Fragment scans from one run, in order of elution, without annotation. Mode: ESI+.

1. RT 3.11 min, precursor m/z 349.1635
<peak_mz>349.163 347.178 347.149 321.170 319.143 296.051 291.217 286.032 285.061 271.931 271.071 269.124 260.171 245.108 245.061 223.820 207.980 193.124 189.111 159.098 149.052 134.095</peak_mz>
<intensity>1000 33 31 24 29 24 25 26 24 24 41 25 25 26 26 24 28 37 25 26 46 27</intensity>

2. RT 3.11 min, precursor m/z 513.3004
<peak_mz>511.602 511.283 510.286 305.131 292.086 265.161 257.818 254.138 199.121 188.097 177.108 175.097 166.086 155.114 149.074 146.091 144.073 133.081 124.078 102.064 89.054 80.052</peak_mz>
<intensity>553 833 342 482 298 298 456 360 395 685 289 561 527 421 298 535 430 1000 482 553 658 912</intensity>

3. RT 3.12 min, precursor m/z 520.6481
<peak_mz>483.287 399.184 283.172 232.133 221.137 219.114 210.120 199.123 177.109 168.101 166.088 164.099 155.096 146.092 134.087 133.082 131.066 124.077 111.068 102.064 89.055 80.050</peak_mz>
<intensity>70 68 68 68 329 85 88 133 399 126 78 86 337 174 136 1000 101 150 115 156 900 83</intensity>

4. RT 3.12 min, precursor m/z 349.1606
<peak_mz>349.164 347.182 347.155 304.157 300.069 287.200 263.140 263.083 258.059 248.058 218.213 207.105 207.051 203.097 197.011 194.065 186.098 175.070 113.057 107.082 105.028 89.052</peak_mz>
<intensity>1000 44 58 33 31 42 32 50 37 42 36 40 29 29 32 38 65 48 37 36 33 29</intensity>

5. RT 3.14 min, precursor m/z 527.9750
<peak_mz>526.288 525.948 525.278 243.148 233.077 232.131 221.139 210.115 188.101 177.111 168.106 166.088 155.098 146.091 144.074 133.082 131.065 124.076 102.063 89.054 87.040 80.049</peak_mz>
<intensity>322 366 280 170 128 175 287 296 569 798 244 714 454 212 381 1000 158 384 187 978 144 155</intensity>

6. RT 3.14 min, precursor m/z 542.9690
<peak_mz>542.969 541.291 540.623 540.272 455.676 397.243 337.106 335.148 307.097 250.151 233.078 230.063 196.099 188.101 182.089 181.050 177.111 166.086 144.076 133.083 124.079 89.054</peak_mz>
<intensity>227 123 126 115 77 79 1000 81 79 108 229 115 73 150 73 106 79 134 141 375 73 377</intensity>

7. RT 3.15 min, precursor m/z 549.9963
<peak_mz>338.107 337.105 325.197 276.157 233.077 210.117 199.127 177.111 166.087 155.095 133.081 133.062 124.080 102.064 89.054 87.039 80.050</peak_mz>
<intensity>181 1000 38 34 106 35 74 103 38 58 104 32 45 40 64 35 31</intensity>

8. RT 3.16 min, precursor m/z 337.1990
<peak_mz>337.199 335.219 335.182 335.090 321.208 320.117 317.236 317.101 309.077 261.089 223.162 217.127 209.125 199.110 190.074 175.036 171.010 135.121 130.070 80.046</peak_mz>
<intensity>1000 29 64 29 14 17 25 16 16 13 15 17 18 14 21 13 14 19 16 13</intensity>

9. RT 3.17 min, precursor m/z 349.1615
<peak_mz>349.163 332.049 327.726 312.224 305.176 300.702 287.198 275.091 270.052 245.099 245.062 235.080 233.071 207.098 204.957 203.056 175.091 173.091 169.060 163.072 162.053 120.077</peak_mz>
<intensity>1000 11 13 16 14 15 14 17 12 12 11 12 17 14 12 22 18 10 11 12 13 10</intensity>

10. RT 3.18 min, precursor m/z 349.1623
<peak_mz>349.162 347.181 347.119 339.701 333.180 255.117 251.081 249.144 244.090 235.101 235.056 219.052 210.110 195.123 178.049 173.111 167.084 161.131 149.129 149.052 138.039 105.032</peak_mz>
<intensity>1000 53 16 16 13 12 14 12 11 18 12 11 11 11 11 12 17 13 12 13 11 12</intensity>

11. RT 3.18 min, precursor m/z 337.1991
<peak_mz>337.200 335.219 335.182 332.048 331.175 306.155 284.855 283.087 279.129 249.086 245.137 230.053 203.072 165.125 164.065 158.076 151.110 111.044 105.030 93.055 83.077</peak_mz>
<intensity>1000 63 85 21 28 26 33 27 33 21 25 25 29 23 29 27 30 32 23 28 27</intensity>

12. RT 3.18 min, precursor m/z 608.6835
<peak_mz>595.997 395.161 337.107 315.189 309.183 293.137 239.150 239.133 232.129 221.138 210.118 199.125 188.102 177.109 155.095 146.089 142.088 133.086 124.077 89.055 87.039 81.028</peak_mz>
<intensity>116 98 217 87 85 116 107 94 136 324 136 156 167 507 237 141 136 1000 317 413 105 199</intensity>

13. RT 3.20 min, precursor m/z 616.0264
<peak_mz>614.350 614.024 613.353 540.014 475.992 470.856 439.702 439.167 435.212 419.227 389.160 357.132 349.193 337.108 248.918 233.071 221.136 177.108 155.085 133.085 129.081 83.044</peak_mz>
<intensity>1000 421 542 841 337 355 402 449 374 364 337 430 383 337 495 393 458 411 477 346 682 402</intensity>

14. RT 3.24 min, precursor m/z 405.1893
<peak_mz>405.187 403.231 403.167 397.908 391.132 387.229 375.237 361.221 331.230 327.103 327.064 305.058 278.798 261.161 224.114 221.088 207.067 201.109 168.090 150.062 137.093 113.062</peak_mz>
<intensity>1000 158 197 116 90 103 103 90 87 84 94 152 103 87 87 94 84 84 87 87 94 84</intensity>

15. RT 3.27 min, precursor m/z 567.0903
<peak_mz>565.370 565.328 565.203 564.818 351.214 337.108 327.212 279.817 254.144 221.138 206.794 199.125 177.108 168.104 166.085 155.097 146.092 133.083 124.077 111.073 102.067 89.056</peak_mz>
<intensity>1000 365 226 171 154 730 159 270 162 188 136 159 594 174 197 336 394 846 710 162 174 594</intensity>

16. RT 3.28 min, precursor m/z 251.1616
<peak_mz>251.163 239.075 233.153 230.134 230.049 229.085 209.154 206.071 191.107 191.081 157.099 152.945 151.075 149.092 145.107 145.088 143.083 126.063 124.080 95.073 83.078</peak_mz>
<intensity>1000 62 67 81 62 96 87 65 51 45 59 59 65 59 59 51 59 48 65 70 56</intensity>

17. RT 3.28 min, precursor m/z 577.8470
<peak_mz>576.310 575.274 575.214 478.126 407.246 366.132 365.137 347.181 337.105 335.184 232.132 221.135 193.102 177.108 151.071 146.089 133.080 125.092 124.081 123.038 102.063 89.053</peak_mz>
<intensity>114 109 126 106 106 161 648 120 1000 150 170 138 126 235 126 173 279 120 176 114 308 516</intensity>

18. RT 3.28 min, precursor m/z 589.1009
<peak_mz>587.326 526.206 480.248 422.195 365.140 337.113 277.177 244.152 221.139 188.104 177.109 166.084 164.103 155.097 146.088 144.071 133.084 124.076 102.063 89.054 87.038 80.047</peak_mz>
<intensity>232 159 152 136 209 195 202 136 374 295 801 139 199 490 222 146 1000 596 298 623 205 281</intensity>

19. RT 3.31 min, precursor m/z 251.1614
<peak_mz>251.161 238.094 233.140 232.072 231.194 229.091 224.108 219.038 215.024 213.046 199.052 197.165 191.063 176.093 164.106 160.987 155.105 150.127 149.092 111.062 109.096 109.061</peak_mz>
<intensity>1000 54 60 32 40 51 44 40 41 55 43 46 37 40 37 28 26 28 46 28 68 44</intensity>

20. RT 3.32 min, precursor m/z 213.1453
<peak_mz>213.146 202.095 200.096 199.042 195.168 195.128 192.077 188.024 169.091 164.070 151.064 151.031 150.071 149.054 136.119 105.035 100.043 84.954</peak_mz>
<intensity>1000 134 84 84 81 63 50 45 76 81 150 63 79 192 73 52 73 50</intensity>

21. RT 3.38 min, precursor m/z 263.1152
<peak_mz>263.113 261.109</peak_mz>
<intensity>308 1000</intensity>

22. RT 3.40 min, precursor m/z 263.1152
<peak_mz>263.115 261.109</peak_mz>
<intensity>250 1000</intensity>

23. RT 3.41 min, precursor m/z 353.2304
<peak_mz>353.230 351.210 351.154 343.652 333.169 275.199 258.097 247.085 242.129 235.093 225.102 215.074 205.121 201.167 195.110 187.095 179.097 172.026 171.104 148.110 145.047 87.043</peak_mz>
<intensity>1000 325 52 54 37 73 58 33 47 43 37 41 33 35 48 29 36 47 68 39 43 58</intensity>

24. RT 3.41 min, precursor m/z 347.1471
<peak_mz>347.146 329.176 302.076 294.173 293.239 291.201 271.062 247.092 229.057 224.047 223.954 201.092 192.066 185.108 173.071 169.099 159.079 156.112 155.103 154.087 151.106 149.054</peak_mz>
<intensity>1000 34 39 34 38 49 40 39 43 35 44 40 40 38 54 34 41 43 76 47 34 32</intensity>

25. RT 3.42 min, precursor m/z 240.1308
<peak_mz>164.076 163.073 117.087 105.029</peak_mz>
<intensity>89 1000 121 241</intensity>

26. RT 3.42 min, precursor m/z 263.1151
<peak_mz>263.114 261.109</peak_mz>
<intensity>257 1000</intensity>

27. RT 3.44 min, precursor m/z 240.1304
<peak_mz>164.076 163.073 117.086 105.029</peak_mz>
<intensity>78 1000 102 269</intensity>

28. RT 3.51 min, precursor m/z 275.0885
<peak_mz>275.088 264.047 263.885 249.224 236.132 232.930 225.040 221.102 214.099 211.002 206.099 201.163 186.088 185.021 171.045 157.081 157.056 111.110</peak_mz>
<intensity>1000 55 87 84 61 55 52 103 65 81 110 55 94 55 135 52 90 123</intensity>

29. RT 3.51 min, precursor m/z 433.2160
<peak_mz>433.220 431.267 431.236 390.048 388.289 387.287 315.116 309.060 303.079 299.195 284.122 269.130 261.109 245.137 231.094 227.134 203.069 175.113 169.042 165.129 163.142 125.109</peak_mz>
<intensity>1000 172 254 108 142 183 104 104 131 101 134 116 116 112 101 235 101 112 112 101 146 119</intensity>

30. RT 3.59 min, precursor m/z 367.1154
<peak_mz>367.116 365.137 155.101</peak_mz>
<intensity>1000 578 18</intensity>

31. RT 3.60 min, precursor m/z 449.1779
<peak_mz>449.179 447.288 447.239 447.170 423.214 377.236 363.157 352.225 327.153 298.148 243.118 215.021 209.115 206.091 193.120 191.102 153.089 151.113 151.068 149.063 133.064 105.033</peak_mz>
<intensity>1000 93 55 19 21 25 23 17 22 24 16 31 16 27 68 39 17 16 16 17 17 16</intensity>

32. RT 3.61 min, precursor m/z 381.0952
<peak_mz>381.095 379.209 379.180 378.757 363.195 333.193 245.121 240.157 237.105 234.080 233.078 217.192 209.103 205.161 189.164 187.156 176.116 145.097 139.109 127.107 121.096 105.009</peak_mz>
<intensity>1000 53 32 22 23 21 20 23 25 107 379 24 20 22 23 20 22 22 21 20 26 30</intensity>

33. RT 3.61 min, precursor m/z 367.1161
<peak_mz>367.116 365.231 365.137 347.241 337.186 333.206 333.048 331.185 307.103 283.206 254.099 243.031 237.053 233.113 194.074 162.983 138.100 136.119 99.081</peak_mz>
<intensity>556 91 1000 35 33 67 38 46 38 33 31 31 64 31 53 33 34 32 40</intensity>

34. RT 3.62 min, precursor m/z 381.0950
<peak_mz>381.095 379.247 379.135 363.261 362.277 349.214 340.149 334.082 329.254 281.220 267.132 249.034 237.107 234.081 233.079 221.156 218.102 209.115 173.083 151.065 133.082 127.072</peak_mz>
<intensity>1000 76 49 33 41 39 30 30 35 30 31 33 39 107 250 31 32 38 31 32 29 44</intensity>

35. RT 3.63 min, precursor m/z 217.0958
<peak_mz>217.098 215.019 213.017 211.163 208.003 207.095 204.050 203.075 194.094 186.042 185.066 184.088 182.117 176.984 175.082 161.030 145.088 138.939 136.927 135.079</peak_mz>
<intensity>1000 53 42 42 42 74 58 130 61 50 106 111 72 64 45 42 50 69 48 42</intensity>

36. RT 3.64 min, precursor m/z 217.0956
<peak_mz>217.097 215.087 213.093 207.051 204.058 196.917 195.075 195.045 193.097 176.996 175.142 167.081 165.979 152.079 136.921 129.977 120.932 113.961 105.030 95.045</peak_mz>
<intensity>1000 30 28 21 90 25 42 54 55 61 20 29 21 40 23 43 43 26 104 39</intensity>

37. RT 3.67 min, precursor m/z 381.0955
<peak_mz>381.096 379.239 379.200 364.152 361.128 357.002 348.084 305.162 282.108 265.136 262.238 249.143 225.153 202.112 193.116 183.093 163.106 150.062 149.095 137.105 119.083 85.055</peak_mz>
<intensity>1000 47 47 53 55 61 59 47 67 49 57 71 55 59 47 59 47 57 57 61 45 49</intensity>

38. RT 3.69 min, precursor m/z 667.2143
<peak_mz>354.103 353.099 338.108 337.104</peak_mz>
<intensity>199 1000 126 502</intensity>

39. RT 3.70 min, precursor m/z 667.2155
<peak_mz>354.103 353.101 338.106 337.106</peak_mz>
<intensity>148 1000 72 449</intensity>

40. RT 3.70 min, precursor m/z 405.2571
<peak_mz>405.260 403.247 403.198 403.169 403.128 317.195 297.076 291.195 265.137 258.128 245.132 245.071 233.077 231.191 205.131 193.086 189.164 163.082 149.051 135.072 133.081 95.072</peak_mz>
<intensity>1000 447 192 112 102 89 86 83 115 125 112 83 86 115 137 89 172 86 163 86 93 86</intensity>

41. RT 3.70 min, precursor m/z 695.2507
<peak_mz>693.435 693.372 692.892 691.408 657.348 619.371 566.308 545.955 517.115 488.041 395.117 381.151 380.183 365.228 365.138 363.187 354.102 353.102 337.102 184.071 139.107 121.099</peak_mz>
<intensity>170 151 111 111 108 117 108 120 127 111 114 151 108 127 1000 123 120 333 148 176 117 123</intensity>

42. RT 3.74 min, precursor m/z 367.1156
<peak_mz>367.116 365.229 365.136 350.161 349.206 348.172 341.105 323.163 305.220 291.203 247.163 235.130 233.075 231.061 226.985 201.098 164.077 140.107 135.116 116.056 106.029 105.027</peak_mz>
<intensity>1000 34 250 10 9 10 21 10 10 9 9 9 17 9 9 9 9 8 18 9 9 11</intensity>

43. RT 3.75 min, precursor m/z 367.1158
<peak_mz>367.116 365.250 365.198 365.136 365.084 341.106 333.219 321.094 315.711 313.053 295.081 293.223 291.076 289.222 263.112 258.013 233.079 206.119 113.097 89.052 84.954 83.083</peak_mz>
<intensity>1000 21 58 386 15 16 15 16 24 13 13 14 15 20 20 15 58 18 14 22 15 14</intensity>

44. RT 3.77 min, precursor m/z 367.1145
<peak_mz>367.115 365.225 365.197 365.137 321.217 291.161 154.935 105.028</peak_mz>
<intensity>913 79 60 1000 32 37 32 43</intensity>

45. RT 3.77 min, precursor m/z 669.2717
<peak_mz>669.270 667.417 610.253 609.254 549.233 489.205 469.238 365.139 361.129 357.167 353.227 353.103 338.112 337.103 335.215 323.659 290.265 274.277 227.148 169.107 166.085 121.093</peak_mz>
<intensity>1000 30 66 143 88 38 23 37 19 21 20 22 25 46 19 19 19 25 22 24 18 20</intensity>

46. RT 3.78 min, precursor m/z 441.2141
<peak_mz>439.271 439.219 439.135 399.121 367.208 367.175 366.159 334.098 307.114 285.071 261.087 238.948 234.076 233.076 193.089 173.079 171.092 163.075 150.064 149.056 127.070 117.084</peak_mz>
<intensity>234 88 1000 82 82 77 77 130 138 88 80 72 74 136 106 234 88 194 72 721 85 229</intensity>

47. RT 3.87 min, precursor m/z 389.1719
<peak_mz>389.170 387.240 387.173 347.083 335.118 333.113 329.142 327.694 277.056 273.079 254.989 239.111 227.100 223.086 217.018 213.097 210.062 198.096 191.081 179.001 175.094 97.057</peak_mz>
<intensity>1000 146 70 38 44 62 69 40 59 44 38 43 38 35 57 36 41 35 35 48 35 38</intensity>

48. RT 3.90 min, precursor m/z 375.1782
<peak_mz>375.179 373.207 373.161 361.174 357.211 338.172 314.140 306.210 300.125 295.019 291.190 288.122 283.100 263.079 232.101 201.015 197.015 188.068 149.057 137.092 130.997 129.088</peak_mz>
<intensity>1000 66 99 39 39 35 46 39 40 36 38 39 38 38 38 35 38 35 188 49 38 43</intensity>

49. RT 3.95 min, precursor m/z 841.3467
<peak_mz>841.348 839.570 839.318 783.334 782.332 781.325 722.307 721.307 661.289 605.339 601.265 547.876 543.451 495.547 475.273 421.200 400.217 347.173 339.191 304.308 297.194 279.176</peak_mz>
<intensity>1000 26 25 18 51 177 24 35 30 13 26 13 15 12 20 12 22 13 19 15 22 31</intensity>

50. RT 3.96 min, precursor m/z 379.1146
<peak_mz>379.116 377.330 377.236 377.191 369.148 366.149 363.249 363.212 343.243 334.237 312.178 309.135 275.965 272.159 265.146 252.197 219.135 210.147 192.141 159.074 133.092 97.098</peak_mz>
<intensity>1000 66 145 64 66 50 64 85 50 64 62 60 54 54 145 50 66 60 54 56 85 50</intensity>

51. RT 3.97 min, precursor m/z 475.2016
<peak_mz>475.208 473.287 473.218 416.179 415.189 377.138 361.119 356.166 355.165 347.142 261.104 223.094 205.154 193.086 164.079 163.073 161.029 149.056 149.021 105.028 95.082 89.055</peak_mz>
<intensity>1000 101 65 47 219 56 49 88 124 51 91 60 47 94 44 347 52 363 181 44 47 62</intensity>

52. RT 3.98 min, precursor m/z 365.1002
<peak_mz>365.100 363.221 363.178 346.209 330.227 321.149 321.110 310.149 297.179 277.098 183.114 149.064 121.098 105.027</peak_mz>
<intensity>1000 6 6 6 6 6 8 6 8 7 5 10 7 5</intensity>

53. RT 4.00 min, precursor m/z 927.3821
<peak_mz>927.382 925.714 869.395 868.363 867.364 809.361 808.342 807.332 756.271 747.327 687.300 622.025 533.082 510.223 509.205 507.233 437.198 425.231 365.211 291.169 249.132 247.152</peak_mz>
<intensity>1000 16 19 73 124 18 20 38 14 25 18 14 12 15 62 14 30 18 20 14 12 13</intensity>

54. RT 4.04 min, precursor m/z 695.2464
<peak_mz>693.443 693.335 383.138 382.133 381.180 381.132 338.109 337.239 337.105 335.216 259.096</peak_mz>
<intensity>46 33 34 193 33 1000 37 33 200 51 47</intensity>

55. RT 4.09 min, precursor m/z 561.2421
<peak_mz>561.242 559.321 520.979 505.317 505.185 502.221 501.225 447.256 442.197 441.193 404.165 387.195 381.185 370.229 370.198 353.191 347.182 321.105 319.147 275.132 245.116 187.057</peak_mz>
<intensity>1000 163 32 33 37 68 198 33 36 44 32 33 52 46 49 34 32 76 34 31 38 65</intensity>

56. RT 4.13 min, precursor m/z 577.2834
<peak_mz>575.328 574.306 573.761 541.354 463.011 395.278 367.212 365.186 365.132 341.128 337.108 313.136 312.126 311.126 261.109 247.013 204.062 183.113 172.117 149.060 147.137 95.077</peak_mz>
<intensity>131 60 58 51 53 61 51 61 82 83 201 49 111 1000 94 49 58 83 49 90 49 56</intensity>

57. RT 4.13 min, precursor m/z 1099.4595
<peak_mz>1099.454 1047.200 1040.447 1039.421 981.370 979.407 919.379 799.355 767.289 750.393 718.280 682.293 680.317 622.018 613.822 599.439 508.147 453.190 277.158 263.130 237.119 189.127</peak_mz>
<intensity>1000 29 75 96 40 31 56 28 23 23 28 21 26 28 22 22 23 23 22 26 19 21</intensity>

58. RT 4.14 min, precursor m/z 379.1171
<peak_mz>379.117 377.308 377.261 376.216 365.232 362.228 361.271 343.254 333.239 311.090 285.073 277.222 273.067 267.158 236.173 231.074 207.171 201.163 151.060 149.057 137.086 113.126</peak_mz>
<intensity>1000 197 69 69 72 82 92 151 69 108 72 66 82 161 98 98 66 62 148 171 75 62</intensity>

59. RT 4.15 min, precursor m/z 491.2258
<peak_mz>491.225 475.106 371.078 335.100 334.096 149.057</peak_mz>
<intensity>131 72 32 75 1000 90</intensity>

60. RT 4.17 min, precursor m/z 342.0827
<peak_mz>342.083 340.111 285.028 284.026 283.026 281.029 265.014 239.000 212.984 200.979 194.972 182.973 163.073 150.059 149.057 106.033 105.029</peak_mz>
<intensity>144 75 83 109 819 49 161 173 33 37 33 48 122 91 1000 65 795</intensity>

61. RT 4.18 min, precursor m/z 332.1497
<peak_mz>150.060 149.057 105.030</peak_mz>
<intensity>101 1000 69</intensity>

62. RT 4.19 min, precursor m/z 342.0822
<peak_mz>342.079 340.113 285.028 284.027 283.025 281.029 267.012 265.014 263.019 257.006 240.003 238.998 220.989 212.984 200.985 182.971 163.072 150.058 149.057 149.030 106.032 105.029</peak_mz>
<intensity>153 75 138 171 941 79 39 175 50 33 35 164 36 77 38 96 136 110 926 33 86 1000</intensity>

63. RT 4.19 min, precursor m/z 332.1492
<peak_mz>285.063 150.060 149.057 105.029</peak_mz>
<intensity>35 112 1000 95</intensity>

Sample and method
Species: Homo sapiens
Mass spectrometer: maXis
Study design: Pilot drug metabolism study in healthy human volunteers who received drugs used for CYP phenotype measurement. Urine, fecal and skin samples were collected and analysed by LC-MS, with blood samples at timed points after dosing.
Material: skin
Clinical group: healthy
Title: DrugMetabolism
